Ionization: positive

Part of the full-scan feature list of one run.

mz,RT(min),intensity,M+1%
630.590,15.02,1.0e2,-
451.406,15.02,1.0e2,-
591.560,15.02,9.4e1,-
567.564,15.02,8.4e1,-
539.539,15.02,8.1e1,-
412.396,15.02,7.3e1,-
513.416,15.02,6.2e1,-
499.502,15.02,5.9e1,-
541.556,15.02,5.7e1,-
398.377,15.02,4.3e1,-
666.685,15.02,3.8e1,-
486.414,15.03,8.3e1,-
443.343,15.03,6.6e1,-
541.448,15.03,6.0e1,-
394.352,15.03,5.4e1,-
583.608,15.03,5.3e1,-
610.623,15.04,8.8e1,-
638.650,15.04,7.5e1,-
487.389,15.04,7.2e1,-
391.302,15.04,6.6e1,-
645.613,15.04,5.5e1,-
661.641,15.04,4.9e1,-
659.515,15.04,4.1e1,-
644.260,15.04,4.1e1,-
574.537,15.04,1.6e2,-
1241.520,15.04,9.2e1,-
423.358,15.04,9.2e1,-
527.542,15.04,5.7e1,-
669.248,15.04,5.0e1,-
569.574,15.04,4.7e1,-
156.998,15.04,4.5e1,-
712.664,15.04,3.8e1,-
183.971,15.04,3.7e1,-
424.385,15.05,1.3e2,-
539.527,15.05,1.0e2,-
561.517,15.05,9.4e1,-
396.348,15.05,9.3e1,-
475.412,15.05,7.8e1,-
420.359,15.05,6.6e1,-
397.353,15.05,4.7e1,-
377.322,15.05,4.3e1,-
286.908,15.05,4.1e1,-
1243.513,15.05,3.8e1,-
530.470,15.06,1.8e2,-
606.589,15.06,1.6e2,57
542.460,15.06,1.4e2,-
488.427,15.06,1.2e2,-
500.428,15.06,9.1e1,-
145.960,15.06,7.4e1,-
647.615,15.06,6.6e1,-
645.602,15.06,6.5e1,-
636.251,15.06,4.8e1,-
158.970,15.06,4.7e1,-
804.584,15.06,4.7e1,-
678.681,15.06,4.3e1,-
400.395,15.06,3.9e1,-
384.363,15.06,3.7e1,-
526.432,15.07,1.3e2,-
433.360,15.07,7.5e1,-
623.633,15.07,7.4e1,-
599.526,15.07,7.4e1,-
625.646,15.07,6.2e1,-
682.622,15.07,4.9e1,-
622.620,15.08,1.6e2,-
455.438,15.08,1.1e2,-
503.442,15.08,1.1e2,-
589.550,15.08,9.5e1,-
612.541,15.08,9.4e1,-
702.549,15.08,8.1e1,-
640.579,15.08,7.1e1,-
1242.525,15.08,6.7e1,-
678.208,15.08,6.2e1,-
555.568,15.08,5.9e1,-
653.261,15.08,5.8e1,-
286.914,15.08,5.6e1,-
760.578,15.08,4.7e1,-
395.348,15.08,3.8e1,-
476.425,15.09,1.7e2,-
630.597,15.09,9.9e1,-
445.344,15.09,7.8e1,-
672.637,15.09,6.4e1,-
444.365,15.09,4.4e1,-
368.325,15.09,4.0e1,-
440.424,15.09,1.6e2,46
465.423,15.09,1.2e2,-
610.616,15.09,1.0e2,-
677.194,15.09,8.5e1,-
428.425,15.09,7.8e1,-
485.383,15.09,7.5e1,-
643.258,15.09,7.0e1,-
637.261,15.09,5.3e1,-
413.380,15.09,5.0e1,-
714.667,15.09,4.2e1,-
338.349,15.09,3.8e1,-
484.391,15.10,1.5e2,-
503.434,15.10,9.7e1,-
587.520,15.10,8.8e1,-
631.595,15.10,7.4e1,-
654.592,15.10,6.4e1,-
746.562,15.10,5.6e1,-
616.472,15.10,5.6e1,-
641.557,15.10,5.2e1,-
690.689,15.10,5.1e1,-
603.554,15.11,8.8e1,-
656.602,15.11,8.5e1,-
437.380,15.11,7.2e1,-
432.362,15.11,5.6e1,-
407.342,15.11,5.1e1,-
528.548,15.11,4.7e1,-
708.624,15.11,4.3e1,-
418.342,15.11,3.8e1,-
453.426,15.12,1.3e2,-
529.452,15.12,1.1e2,-
553.555,15.12,1.0e2,-
619.594,15.12,9.0e1,-
676.661,15.12,7.8e1,-
633.612,15.12,7.3e1,-
420.365,15.12,6.4e1,-
569.475,15.12,4.8e1,-
149.956,15.12,3.7e1,-
438.408,15.13,1.7e2,-
491.438,15.13,1.2e2,-
540.450,15.13,9.9e1,-
451.408,15.13,9.7e1,-
658.514,15.13,9.7e1,-
499.509,15.13,7.4e1,-
457.460,15.13,6.9e1,-
716.556,15.13,6.1e1,-
686.651,15.13,5.8e1,-
426.406,15.14,1.0e2,-
605.584,15.14,1.0e2,-
664.662,15.14,8.5e1,-
241.891,15.14,5.7e1,-
651.666,15.14,4.9e1,-
174.963,15.14,4.1e1,-
747.577,15.14,4.1e1,-
172.988,15.14,3.7e1,-
442.442,15.15,1.2e2,-
486.407,15.15,6.9e1,-
458.368,15.15,4.8e1,-
111.329,15.15,4.8e1,-
383.341,15.15,3.9e1,-
526.439,15.15,1.5e2,-
571.491,15.15,1.1e2,-
513.411,15.15,6.4e1,-
645.610,15.15,5.6e1,-
414.407,15.15,5.5e1,-
790.589,15.15,5.2e1,-
450.410,15.16,1.6e2,-
702.538,15.16,8.9e1,-
439.403,15.16,8.8e1,-
670.602,15.16,7.7e1,-
688.659,15.16,6.6e1,-
379.308,15.16,6.5e1,-
596.496,15.16,6.0e1,-
453.788,15.16,4.5e1,-
354.940,15.16,3.7e1,-
481.459,15.17,1.9e2,-
556.476,15.17,1.7e2,-
462.410,15.17,1.4e2,-
243.890,15.17,1.2e2,-
487.393,15.17,8.1e1,-
142.996,15.17,7.9e1,-
569.579,15.17,7.1e1,-
672.534,15.17,6.5e1,-
499.406,15.17,6.4e1,-
146.984,15.17,5.5e1,-
245.886,15.17,5.5e1,-
535.252,15.17,5.5e1,-
700.668,15.17,5.2e1,-
686.534,15.17,4.9e1,-
696.643,15.17,4.3e1,-
710.647,15.17,3.9e1,-
501.421,15.18,8.1e1,-
684.615,15.18,7.4e1,-
113.969,15.18,5.3e1,-
381.208,15.18,5.0e1,-
441.346,15.18,4.4e1,-
408.361,15.19,7.8e1,-
433.355,15.19,7.0e1,-
425.385,15.19,6.1e1,-
675.657,15.19,5.1e1,-
760.569,15.19,5.0e1,-
708.634,15.19,4.1e1,-
577.548,15.20,1.1e2,-
613.538,15.20,1.0e2,-
435.370,15.20,9.3e1,-
397.274,15.20,6.1e1,-
541.446,15.20,5.9e1,-
407.338,15.20,5.6e1,-
682.609,15.20,5.0e1,-
556.588,15.20,4.7e1,-
703.537,15.20,4.6e1,-
659.637,15.20,4.1e1,-
384.358,15.20,4.1e1,-
486.402,15.20,8.4e1,-
412.389,15.20,6.7e1,-
380.334,15.20,6.6e1,-
472.390,15.20,6.3e1,-
158.974,15.20,6.0e1,-
500.522,15.20,5.5e1,-
702.687,15.20,4.9e1,-
644.490,15.20,4.2e1,-
596.607,15.21,1.4e2,-
607.594,15.21,1.1e2,-
638.661,15.21,7.8e1,-
541.548,15.21,6.7e1,-
472.394,15.21,6.5e1,-
313.912,15.21,6.1e1,-
628.557,15.22,1.7e2,-
112.522,15.22,1.3e2,-
439.407,15.22,8.2e1,-
383.215,15.22,6.7e1,-
142.998,15.22,6.7e1,-
661.648,15.22,6.5e1,-
494.818,15.22,5.6e1,-
528.559,15.22,4.8e1,-
443.437,15.22,4.7e1,-
154.982,15.22,4.6e1,-
444.457,15.22,4.5e1,-
456.458,15.23,1.7e2,-
557.488,15.23,1.3e2,-
531.475,15.23,1.2e2,-
628.580,15.23,1.1e2,-
589.541,15.23,1.1e2,-
433.350,15.23,8.5e1,-
668.608,15.23,6.4e1,-
398.374,15.23,5.5e1,-
414.405,15.23,5.3e1,-
156.995,15.23,5.1e1,-
625.527,15.23,4.8e1,-
313.253,15.23,3.7e1,-
113.020,15.24,1.3e2,-
644.603,15.24,1.2e2,-
672.528,15.24,7.7e1,-
473.385,15.24,6.9e1,-
458.469,15.24,6.2e1,-
395.345,15.24,3.8e1,-
636.631,15.25,1.5e2,-
529.441,15.25,1.2e2,-
627.558,15.25,6.1e1,-
677.676,15.25,5.9e1,-
583.496,15.25,5.8e1,-
669.293,15.25,5.2e1,-
430.442,15.25,4.1e1,-
396.348,15.26,1.1e2,-
676.658,15.26,1.0e2,-
609.620,15.26,9.7e1,-
625.643,15.26,6.4e1,-
459.359,15.26,6.4e1,-
626.573,15.26,1.1e2,-
605.579,15.26,1.1e2,-
474.402,15.26,1.0e2,-
631.585,15.26,7.7e1,-
383.229,15.26,5.6e1,-
643.590,15.26,5.5e1,-
453.791,15.26,3.7e1,-
568.574,15.27,1.7e2,47
624.632,15.27,1.5e2,-
499.503,15.27,9.2e1,-
401.297,15.27,6.7e1,-
313.911,15.27,5.4e1,-
339.276,15.27,5.2e1,-
441.344,15.27,5.0e1,-
704.702,15.27,4.3e1,-
415.302,15.27,4.1e1,-
584.511,15.28,1.9e2,-
438.406,15.28,1.9e2,-
644.598,15.28,1.3e2,-
571.485,15.28,1.2e2,-
623.622,15.28,1.0e2,-
702.533,15.28,9.3e1,-
676.671,15.28,9.3e1,-
115.970,15.28,8.8e1,-
471.473,15.28,8.8e1,-
457.458,15.28,7.0e1,-
675.663,15.28,5.0e1,-
351.276,15.28,4.6e1,-
186.985,15.29,1.6e2,-
543.461,15.29,9.7e1,-
527.537,15.29,9.0e1,-
647.627,15.29,7.8e1,-
583.602,15.29,7.5e1,-
559.139,15.29,6.6e1,-
472.383,15.29,6.5e1,-
589.245,15.29,6.2e1,-
687.643,15.29,5.7e1,-
458.368,15.29,5.6e1,-
417.313,15.29,4.0e1,-
183.973,15.29,3.9e1,-
554.180,15.30,1.7e2,-
545.484,15.30,1.4e2,-
640.570,15.30,1.0e2,-
427.399,15.30,6.9e1,-
639.654,15.30,5.2e1,-
431.338,15.30,4.5e1,-
396.348,15.31,1.1e2,-
437.385,15.31,9.9e1,-
100.016,15.31,9.9e1,-
658.625,15.31,9.8e1,-
568.192,15.31,9.2e1,-
647.619,15.31,8.4e1,-
441.418,15.31,7.8e1,-
486.505,15.31,7.4e1,-
409.360,15.31,6.9e1,-
111.283,15.31,5.4e1,-
156.998,15.31,4.7e1,-
740.666,15.31,4.3e1,-
689.681,15.31,4.0e1,-
143.966,15.31,1.9e2,-
223.994,15.31,1.6e2,-
617.585,15.31,1.0e2,-
555.175,15.31,9.1e1,-
145.962,15.31,8.3e1,-
686.655,15.31,8.2e1,-
519.142,15.31,8.0e1,-
461.388,15.31,8.0e1,-
499.407,15.31,7.9e1,-
556.178,15.31,7.2e1,49
428.421,15.31,7.1e1,-
592.277,15.31,6.6e1,-
597.613,15.31,6.5e1,-
569.198,15.31,6.1e1,-
113.970,15.31,6.0e1,-
659.515,15.31,5.5e1,-
407.342,15.31,5.0e1,-
291.256,15.31,3.9e1,-
656.607,15.32,9.4e1,-
568.476,15.32,7.3e1,-
537.161,15.32,6.6e1,-
520.148,15.32,5.3e1,-
286.909,15.32,5.2e1,-
302.903,15.32,4.5e1,-
336.299,15.32,3.9e1,-
584.504,15.33,1.8e2,-
494.813,15.33,4.6e1,-
378.325,15.33,4.2e1,-
352.309,15.33,4.1e1,-
469.457,15.34,1.5e2,-
644.611,15.34,1.3e2,59
612.548,15.34,1.1e2,-
514.536,15.34,7.8e1,-
366.322,15.34,7.0e1,-
610.522,15.34,6.3e1,-
570.187,15.34,4.4e1,-
483.470,15.35,1.9e2,-
513.517,15.35,1.4e2,-
540.450,15.35,1.3e2,-
474.409,15.35,1.2e2,-
652.666,15.35,8.4e1,-
625.642,15.35,6.8e1,-
401.291,15.35,6.1e1,-
101.512,15.35,5.9e1,-
101.014,15.35,5.8e1,-
666.576,15.35,5.4e1,-
747.566,15.35,5.1e1,-
395.341,15.35,4.8e1,-
706.718,15.35,4.4e1,-
114.020,15.35,4.0e1,-
469.350,15.35,3.8e1,-
660.634,15.36,1.2e2,-
110.022,15.36,1.1e2,-
447.370,15.36,1.0e2,-
684.621,15.36,9.1e1,-
654.598,15.36,8.5e1,-
443.340,15.36,7.0e1,-
678.667,15.36,1.1e2,-
640.581,15.36,1.0e2,-
142.996,15.36,7.8e1,-
420.360,15.36,6.3e1,-
429.323,15.36,5.1e1,-
790.598,15.36,4.8e1,-
291.259,15.36,4.4e1,-
768.561,15.36,4.1e1,-
791.585,15.36,3.7e1,-
617.577,15.37,9.9e1,-
554.458,15.37,9.9e1,-
408.364,15.37,9.3e1,-
513.414,15.37,6.8e1,-
379.312,15.37,6.6e1,-
689.670,15.37,6.2e1,-
453.787,15.37,4.1e1,-
542.463,15.38,2.0e2,-
636.640,15.38,1.8e2,-
611.629,15.38,9.0e1,-
651.653,15.38,7.8e1,-
663.644,15.38,7.2e1,-
583.602,15.38,7.1e1,-
441.427,15.38,6.3e1,-
744.566,15.38,4.9e1,-
353.291,15.38,4.4e1,-
716.528,15.38,4.0e1,-
556.482,15.39,1.9e2,-
573.509,15.39,1.5e2,-
607.587,15.39,1.3e2,-
642.585,15.39,1.3e2,62
613.550,15.39,8.0e1,-
668.613,15.39,7.7e1,-
428.426,15.39,6.8e1,-
597.622,15.39,6.2e1,-
